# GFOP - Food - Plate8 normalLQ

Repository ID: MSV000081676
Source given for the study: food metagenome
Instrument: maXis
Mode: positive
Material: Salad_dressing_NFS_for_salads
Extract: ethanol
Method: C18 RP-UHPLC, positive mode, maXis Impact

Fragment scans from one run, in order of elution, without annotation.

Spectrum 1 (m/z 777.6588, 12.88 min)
365.1051: 1 / 495.4113: 2 / 761.0089: 2 / 761.2647: 3 / 761.5186: 3 / 774.5714: 6 / 775.0624: 7 / 775.5809: 6 / 776.0690: 2 / 777.6596: 100

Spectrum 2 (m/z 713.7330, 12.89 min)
323.2977: 4 / 333.1879: 3 / 365.1042: 4 / 438.2895: 6 / 467.3109: 4 / 525.3473: 4 / 563.3822: 4 / 710.6280: 5 / 711.4307: 5 / 713.7357: 100

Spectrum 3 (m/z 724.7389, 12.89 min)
468.3025: 7 / 554.3738: 6 / 685.4451: 8 / 692.5057: 7 / 693.0250: 5 / 722.0833: 7 / 722.2709: 7 / 722.5231: 6 / 723.0277: 8 / 724.7415: 100

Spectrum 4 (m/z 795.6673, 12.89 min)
365.1059: 2 / 409.2672: 1 / 467.3109: 1 / 496.3266: 2 / 554.3718: 1 / 783.2823: 2 / 792.5948: 2 / 793.5806: 2 / 794.0342: 14 / 795.6689: 100

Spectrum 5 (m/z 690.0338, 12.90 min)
289.1635: 45 / 323.2971: 67 / 333.1877: 95 / 551.3939: 42 / 687.0571: 52 / 687.5349: 91 / 687.9630: 100 / 688.2216: 45 / 688.4785: 90 / 688.5202: 73

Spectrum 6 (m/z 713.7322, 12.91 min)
417.2653: 4 / 438.2839: 3 / 496.3313: 4 / 540.3555: 3 / 583.3951: 3 / 620.4017: 3 / 677.9622: 3 / 679.4880: 5 / 711.4341: 5 / 713.7344: 100

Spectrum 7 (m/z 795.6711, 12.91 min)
365.1098: 1 / 496.3304: 1 / 761.5149: 1 / 783.2659: 2 / 792.5861: 1 / 793.4235: 2 / 793.5901: 1 / 793.6356: 1 / 794.0393: 10 / 795.6689: 100

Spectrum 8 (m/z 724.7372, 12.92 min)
352.2131: 4 / 526.3439: 4 / 612.4066: 4 / 692.5070: 5 / 693.0136: 7 / 722.2764: 6 / 722.5356: 11 / 722.6755: 4 / 723.0308: 10 / 724.7411: 100

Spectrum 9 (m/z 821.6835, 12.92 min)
725.2422: 1 / 783.2802: 2 / 783.5482: 1 / 809.0518: 2 / 818.1097: 3 / 819.5475: 10 / 819.6132: 4 / 819.8045: 20 / 820.0521: 20 / 821.6832: 100

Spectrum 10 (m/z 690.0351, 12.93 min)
279.2083: 43 / 323.2921: 70 / 333.1865: 62 / 687.0516: 62 / 687.1166: 49 / 687.5249: 100 / 687.9624: 63 / 688.0218: 40 / 688.2259: 46 / 688.4637: 62

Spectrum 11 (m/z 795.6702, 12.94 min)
365.1073: 1 / 713.7346: 1 / 761.0082: 1 / 761.5180: 1 / 783.5236: 1 / 783.7849: 1 / 792.5823: 2 / 793.5884: 2 / 794.0312: 11 / 795.6697: 100

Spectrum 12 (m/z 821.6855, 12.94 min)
783.2818: 2 / 788.0687: 1 / 805.5451: 1 / 809.0374: 1 / 818.5829: 2 / 819.5491: 13 / 819.6171: 4 / 819.8018: 18 / 820.0533: 17 / 821.6841: 100

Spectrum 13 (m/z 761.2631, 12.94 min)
184.0765: 4 / 240.2287: 26 / 467.8129: 3 / 511.3372: 3 / 520.4275: 8 / 724.4998: 5 / 724.7407: 4 / 759.6095: 8 / 759.6475: 9 / 761.2640: 100

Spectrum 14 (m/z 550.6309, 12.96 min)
214.2539: 16 / 240.2338: 3 / 365.1067: 3 / 548.6111: 21 / 550.6289: 100

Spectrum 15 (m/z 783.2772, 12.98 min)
268.2633: 11 / 475.2992: 9 / 583.3936: 9 / 772.2746: 8 / 779.5503: 9 / 779.6647: 44 / 780.6692: 30 / 780.9094: 8 / 781.6664: 9 / 783.2762: 100

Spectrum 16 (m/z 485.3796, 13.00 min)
485.3819: 100

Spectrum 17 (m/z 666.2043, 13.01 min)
311.2990: 6 / 365.1068: 22 / 467.3213: 7 / 496.3282: 8 / 583.3943: 6 / 663.9951: 7 / 664.4870: 10 / 666.2040: 100

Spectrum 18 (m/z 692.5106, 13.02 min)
323.2967: 3 / 333.1905: 4 / 365.1082: 3 / 377.2125: 1 / 551.3865: 2 / 551.8880: 2 / 677.2037: 2 / 689.5162: 10 / 690.5215: 3 / 692.5121: 100

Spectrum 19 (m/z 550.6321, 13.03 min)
214.2546: 17 / 215.2539: 3 / 240.2303: 4 / 365.1096: 8 / 547.3869: 3 / 548.6116: 21 / 550.6292: 100

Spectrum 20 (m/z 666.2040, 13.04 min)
158.9669: 4 / 323.2963: 8 / 365.1071: 22 / 467.3082: 6 / 496.3230: 9 / 525.3553: 7 / 583.8911: 5 / 663.4796: 8 / 664.4953: 7 / 666.2070: 100

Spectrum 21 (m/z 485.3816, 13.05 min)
203.0516: 4 / 365.1042: 7 / 485.3814: 100

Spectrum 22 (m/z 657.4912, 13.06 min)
365.1033: 29 / 366.1065: 5 / 654.4878: 5 / 657.4915: 100

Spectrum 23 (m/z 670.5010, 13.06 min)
323.2940: 6 / 365.1064: 66 / 366.1110: 7 / 666.9568: 23 / 667.2049: 7 / 667.4091: 7 / 670.5016: 100

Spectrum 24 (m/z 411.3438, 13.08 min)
410.4735: 4 / 411.3445: 100

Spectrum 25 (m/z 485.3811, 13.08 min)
185.0426: 4 / 203.0496: 5 / 365.1070: 13 / 366.1107: 4 / 485.3829: 100

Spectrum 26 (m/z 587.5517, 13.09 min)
185.0407: 3 / 203.0533: 5 / 365.1072: 22 / 366.1043: 2 / 558.0226: 2 / 584.4434: 2 / 584.9501: 2 / 585.4708: 4 / 587.5485: 100

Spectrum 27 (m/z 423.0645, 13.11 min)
185.0424: 21 / 203.0520: 48 / 365.1051: 100 / 366.1099: 12

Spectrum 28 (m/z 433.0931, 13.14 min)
90.9769: 44 / 158.9640: 64 / 184.8889: 7 / 185.0426: 17 / 203.0534: 55 / 226.9502: 41 / 268.0612: 5 / 365.1050: 100 / 366.0994: 8

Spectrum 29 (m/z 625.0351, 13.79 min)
477.9901: 4 / 540.0062: 11 / 558.0156: 4 / 622.0292: 100 / 623.0317: 17
